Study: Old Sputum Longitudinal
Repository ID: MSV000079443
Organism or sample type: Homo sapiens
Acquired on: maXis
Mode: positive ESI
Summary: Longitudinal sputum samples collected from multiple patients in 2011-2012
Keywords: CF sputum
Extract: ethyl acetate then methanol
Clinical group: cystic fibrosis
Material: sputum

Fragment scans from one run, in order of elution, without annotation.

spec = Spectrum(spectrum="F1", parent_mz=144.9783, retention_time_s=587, data=[(62.092, 240), (88.929, 208), (95.882, 289), (103.948, 999), (105.949, 85), (107.062, 91), (110.954, 310), (115.134, 208), (120.073, 251), (121.957, 924), (123.959, 198), (131.054, 614), (132.061, 326), (132.954, 69)])

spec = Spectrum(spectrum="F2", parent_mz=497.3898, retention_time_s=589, data=[(109.058, 350), (125.000, 382), (126.094, 241), (149.088, 309), (152.808, 293), (153.048, 319), (154.047, 288), (181.042, 999), (199.052, 267), (270.243, 256), (423.102, 282), (455.318, 256), (495.346, 256), (495.572, 382)])

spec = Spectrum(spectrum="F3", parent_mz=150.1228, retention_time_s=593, data=[(56.963, 230), (95.041, 293), (100.947, 258), (105.975, 293), (106.057, 258), (120.074, 999), (120.090, 224), (121.082, 373), (132.072, 264), (134.074, 264), (135.101, 362), (139.089, 344), (144.077, 230), (146.083, 218)])

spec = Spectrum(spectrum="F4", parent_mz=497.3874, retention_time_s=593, data=[(115.070, 357), (116.046, 398), (122.091, 382), (171.956, 382), (181.047, 901), (184.886, 414), (239.221, 422), (331.215, 382), (334.023, 495), (343.341, 463), (403.790, 382), (421.249, 439), (494.564, 999), (497.384, 366)])

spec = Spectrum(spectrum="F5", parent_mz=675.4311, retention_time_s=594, data=[(119.079, 142), (120.082, 122), (178.929, 65), (184.069, 141), (239.846, 73), (251.142, 67), (339.094, 70), (345.174, 70), (346.188, 76), (588.137, 72), (594.426, 72), (672.483, 72), (672.596, 69), (675.425, 999)])

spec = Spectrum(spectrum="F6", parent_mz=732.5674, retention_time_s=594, data=[(114.129, 70), (177.105, 75), (181.040, 88), (184.068, 999), (185.074, 114), (206.106, 67), (222.082, 67), (314.288, 78), (339.284, 135), (340.290, 69), (589.566, 69), (591.568, 278), (592.576, 143), (730.516, 83)])

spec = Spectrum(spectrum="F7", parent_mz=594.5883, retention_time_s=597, data=[(93.078, 167), (113.128, 173), (133.078, 167), (147.059, 176), (156.131, 194), (178.126, 173), (283.260, 364), (299.057, 167), (327.351, 173), (338.342, 367), (356.342, 164), (386.970, 179), (492.378, 179), (594.582, 999)])

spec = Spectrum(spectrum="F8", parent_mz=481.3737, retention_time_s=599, data=[(110.934, 102), (133.083, 125), (184.886, 100), (197.062, 113), (214.872, 138), (263.195, 349), (278.086, 102), (291.264, 111), (312.170, 148), (313.175, 412), (315.065, 111), (315.168, 132), (434.236, 115), (481.367, 999)])

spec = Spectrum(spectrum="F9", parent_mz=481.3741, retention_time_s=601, data=[(121.089, 41), (146.866, 44), (168.101, 42), (263.195, 492), (264.203, 72), (299.040, 46), (312.176, 71), (313.178, 207), (314.179, 78), (315.186, 43), (352.190, 41), (374.879, 38), (399.886, 41), (481.369, 999)])

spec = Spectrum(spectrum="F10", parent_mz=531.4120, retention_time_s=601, data=[(104.993, 999), (113.126, 340), (179.966, 333), (189.152, 333), (194.984, 353), (196.878, 360), (197.006, 326), (227.011, 360), (255.236, 353), (470.203, 380), (493.214, 486), (517.176, 380), (529.409, 526), (529.465, 360)])

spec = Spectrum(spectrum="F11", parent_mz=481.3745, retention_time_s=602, data=[(151.023, 102), (163.066, 95), (171.052, 99), (175.075, 89), (178.801, 92), (208.139, 92), (226.217, 81), (233.942, 80), (263.194, 999), (281.202, 100), (312.170, 266), (313.179, 754), (314.182, 99), (339.287, 86)])

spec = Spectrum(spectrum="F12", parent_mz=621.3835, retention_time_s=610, data=[(94.057, 251), (104.992, 254), (174.956, 166), (182.994, 166), (195.985, 145), (263.192, 136), (289.132, 139), (313.181, 884), (335.217, 240), (553.392, 999), (554.382, 191), (555.405, 224), (601.491, 175), (602.490, 139)])
